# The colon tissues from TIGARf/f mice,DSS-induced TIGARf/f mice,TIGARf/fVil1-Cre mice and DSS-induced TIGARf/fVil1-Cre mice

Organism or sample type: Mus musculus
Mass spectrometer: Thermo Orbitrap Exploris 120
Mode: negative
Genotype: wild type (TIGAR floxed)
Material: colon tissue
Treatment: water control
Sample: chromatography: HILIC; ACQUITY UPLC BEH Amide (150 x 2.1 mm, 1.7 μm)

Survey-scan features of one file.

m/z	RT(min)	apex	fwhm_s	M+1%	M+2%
101.0244	5.59	7.6e5	3	-	-
239.9974	5.60	1.9e5	4	-	-
314.9801	5.60	4.3e5	4	11	-
784.7874	5.60	3.2e5	3	18	60
510.9339	5.60	3.0e5	3	17	23
355.9187	5.60	2.7e5	3	-	-
310.9344	5.60	2.5e5	3	-	-
453.8961	5.60	2.1e5	3	-	-
924.8327	5.60	2.1e5	3	32	63
328.9005	5.60	1.8e5	4	-	-
426.8772	5.60	1.3e5	3	-	-
146.0459	5.60	1.2e5	2	-	-
842.8294	5.60	1.0e6	2	23	63
142.9752	5.60	6.8e5	3	-	-
940.8064	5.60	4.9e5	2	20	62
120.0316	5.60	4.0e5	7	-	-
338.9285	5.60	3.9e5	3	-	-
650.8738	5.60	3.9e5	2	13	-
436.9061	5.60	2.9e5	3	-	-
454.9174	5.60	2.8e5	2	-	-
588.8338	5.60	2.8e5	3	-	-
506.8880	5.60	2.6e5	3	17	43
552.8958	5.60	2.6e5	2	-	-
356.9398	5.60	2.6e5	3	-	-
748.8507	5.60	2.6e5	2	-	-
882.7649	5.60	2.4e5	3	28	69
93.0207	5.60	2.3e5	6	-	-
71.8756	5.60	1.9e5	2	-	-
980.7409	5.60	1.8e5	3	-	-
982.7392	5.60	1.8e5	2	-	-
139.9757	5.60	1.8e5	3	-	-
1040.7810	5.60	1.6e5	2	-	-
203.0872	5.60	1.6e5	3	-	-
608.9106	5.60	1.5e5	3	-	-
551.8732	5.60	1.4e5	3	-	-
534.8826	5.60	1.4e5	2	-	-
240.9522	5.60	1.2e5	3	-	-
632.8611	5.60	1.2e5	2	-	-
590.8324	5.60	1.1e5	3	-	-
649.8495	5.60	1.1e5	3	-	-
728.8789	5.61	8.8e5	3	24	51
826.8561	5.61	4.7e5	3	23	55
686.8108	5.61	3.4e5	3	19	60
412.9567	5.61	2.8e5	4	-	-
408.9108	5.61	2.6e5	3	-	-
846.8278	5.61	2.0e5	2	-	-
132.9465	5.61	2.0e5	4	-	-
1038.7834	5.61	1.9e5	2	-	-
604.8650	5.61	1.7e5	3	-	-
706.8883	5.61	1.4e5	2	-	-
240.9919	5.61	1.9e5	4	-	-
436.9454	5.62	6.8e5	3	-	-
866.7909	5.62	1.3e5	4	-	-
712.9049	5.62	2.2e5	4	21	47
810.8824	5.62	1.6e5	2	-	-
670.8374	5.62	1.5e5	5	-	-
187.0014	5.62	1.4e5	2	-	-
516.9509	5.63	3.9e5	5	11	22
614.9280	5.63	3.7e5	4	-	-
768.8136	5.63	1.5e5	5	-	-
418.9737	5.63	8.1e5	3	13	14
616.9264	5.63	1.4e5	5	-	-
163.0612	5.63	1.3e5	2	-	-
495.3802	5.64	3.2e5	5	30	-
439.3175	5.64	1.5e5	3	-	-
598.9542	5.64	1.4e5	3	21	22
402.9997	5.64	3.2e5	8	-	-
500.9768	5.64	1.6e5	7	-	-
197.0932	5.64	1.6e5	3	-	-
268.1303	5.64	1.2e5	2	-	-
202.0722	5.65	2.1e5	3	-	-
242.1034	5.65	1.3e5	3	-	-
75.0088	5.65	3.0e5	6	-	-
96.0203	5.65	2.6e5	8	-	-
249.1497	5.65	2.5e5	4	18	-
426.1614	5.65	1.4e5	3	-	-
366.1403	5.65	1.3e5	2	-	-
184.0616	5.66	1.5e5	5	-	-
204.0779	5.66	1.4e5	5	-	-
498.3547	5.66	4.1e5	5	30	6
140.0354	5.66	3.2e5	4	-	-
83.0251	5.66	2.5e5	9	-	-
129.0193	5.66	2.1e5	2	-	-
125.0245	5.66	1.3e5	3	-	-
119.0171	5.67	9.4e5	5	-	-
278.0882	5.67	9.0e5	4	12	-
143.9915	5.67	6.1e5	4	-	-
260.0776	5.67	5.6e5	4	-	-
244.0827	5.67	4.8e5	4	15	-
470.3234	5.67	2.3e5	5	-	-
262.0932	5.67	1.9e5	4	-	-
113.0245	5.67	1.7e5	4	-	-
154.0510	5.67	1.7e5	4	-	-
442.2911	5.67	1.4e5	5	-	-
87.0088	5.67	9.7e5	4	4	-
75.0088	5.67	3.7e5	1	-	-
99.0088	5.67	2.1e5	4	-	-
328.0454	5.67	1.6e5	2	-	-
129.0194	5.68	2.6e5	2	-	-
71.0139	5.68	1.9e5	5	-	-
196.9944	5.68	1.8e5	8	-	-
101.0244	5.68	7.5e5	3	5	4
102.0197	5.69	8.2e5	2	4	-
88.0040	5.69	3.2e5	3	-	-
116.0717	5.69	2.6e5	1	-	-
170.0071	5.69	1.6e5	3	-	-
174.0020	5.69	1.2e5	6	-	-
158.9391	5.69	3.3e5	22	-	-
186.9973	5.69	2.3e5	2	-	-
172.9579	5.69	2.1e5	7	-	-
116.9725	5.69	1.4e5	4	-	-
101.0245	5.69	6.9e5	5	-	-
341.0832	5.69	2.6e5	6	-	-
120.0316	5.70	3.7e5	3	-	-
299.0063	5.70	2.9e5	8	-	-
143.9915	5.70	6.5e5	1	-	-
162.9399	5.71	3.1e5	7	-	-
116.9725	5.71	1.8e5	3	-	-
381.0087	5.71	1.2e5	7	-	-
154.9474	5.71	2.1e5	7	-	-
223.0201	5.72	8.2e5	8	-	-
119.9470	5.72	1.4e5	5	-	-
485.0030	5.72	1.3e5	5	-	-
127.0013	5.73	2.1e5	13	-	-
143.9915	5.73	6.4e5	3	-	-
305.0231	5.74	9.2e5	7	10	-
142.0203	5.74	6.3e5	42	-	-
387.0257	5.74	4.1e5	4	12	-
166.0292	5.74	3.7e5	2	-	-
93.0207	5.74	2.1e5	4	-	-
469.0291	5.74	1.3e5	4	-	-
119.0171	5.75	4.2e5	3	-	-
325.0890	5.75	2.5e5	6	-	-
89.0244	5.76	8.0e5	16	-	-
224.9589	5.76	3.0e5	1	-	-
370.0162	5.76	1.6e5	1	-	-
221.9843	5.76	1.4e5	4	-	-
210.9808	5.76	3.0e5	1	-	-
435.0098	5.76	1.5e5	1	-	-
346.0806	5.76	1.4e5	3	-	-
425.1229	5.76	1.3e5	2	-	-
491.1551	5.76	1.1e5	3	-	-
272.9998	5.77	7.6e5	3	-	-
403.1024	5.77	4.5e5	3	15	-
580.9711	5.77	3.6e5	3	16	-
185.0220	5.77	3.1e5	2	-	-
144.0301	5.77	2.5e5	4	-	-
332.0768	5.77	1.6e5	3	-	-
705.9846	5.77	1.4e5	3	-	-
387.1073	5.77	3.4e5	3	18	-
125.0068	5.78	9.5e5	2	-	-
396.0182	5.78	4.8e5	2	-	-
537.0072	5.78	4.7e5	2	15	22
281.9966	5.78	2.9e5	3	-	-
793.0446	5.78	2.8e5	2	26	36
809.0181	5.78	2.5e5	2	24	52
396.2176	5.78	2.2e5	121	26	-
787.0365	5.78	2.1e5	2	-	-
165.0193	5.78	2.0e5	2	-	-
411.9934	5.78	1.9e5	1	-	-
1021.0909	5.78	1.8e5	1	-	-
918.0581	5.78	1.8e5	2	-	-
934.0314	5.78	1.7e5	2	-	-
662.0220	5.78	1.5e5	2	-	-
272.8832	5.78	1.3e5	2	-	-
876.0920	5.78	1.3e5	1	-	-
81.9531	5.78	1.3e5	3	-	-
80.9652	5.78	1.3e5	2	-	-
521.0332	5.78	9.9e5	2	13	18
374.0361	5.78	6.7e5	1	-	-
125.0043	5.78	5.5e5	2	-	-
749.0805	5.78	5.5e5	1	23	27
771.0622	5.78	5.3e5	2	26	29
624.0657	5.78	4.4e5	2	19	35
874.0954	5.78	4.0e5	1	-	-
646.0478	5.78	3.4e5	2	23	28
896.0760	5.78	3.2e5	2	22	41
134.8947	5.78	3.0e5	2	-	-
225.0881	5.78	2.3e5	5	-	-
121.0296	5.78	2.0e5	2	-	-
106.9809	5.78	1.8e5	2	-	-
684.0036	5.78	1.6e5	2	-	-
194.9057	5.78	1.5e5	2	-	-
82.0298	5.78	1.4e5	3	-	-
137.9866	5.78	1.4e5	2	-	-
912.0508	5.78	1.4e5	1	-	-
999.1088	5.78	1.1e5	1	-	-
543.0153	5.78	4.7e5	2	14	27
120.0316	5.78	4.4e5	5	-	-
433.9740	5.78	2.8e5	3	-	-
116.9285	5.78	2.8e5	9	-	-
288.9744	5.78	2.3e5	3	-	-
203.0871	5.78	2.3e5	2	-	-
668.0299	5.78	2.0e5	2	-	-
116.0353	5.78	2.0e5	2	-	-
122.9759	5.78	1.9e5	2	-	-
146.0459	5.79	5.7e5	2	-	-
418.0001	5.79	5.6e5	3	11	-
558.9893	5.79	4.6e5	3	-	-
93.0207	5.79	2.4e5	6	-	-
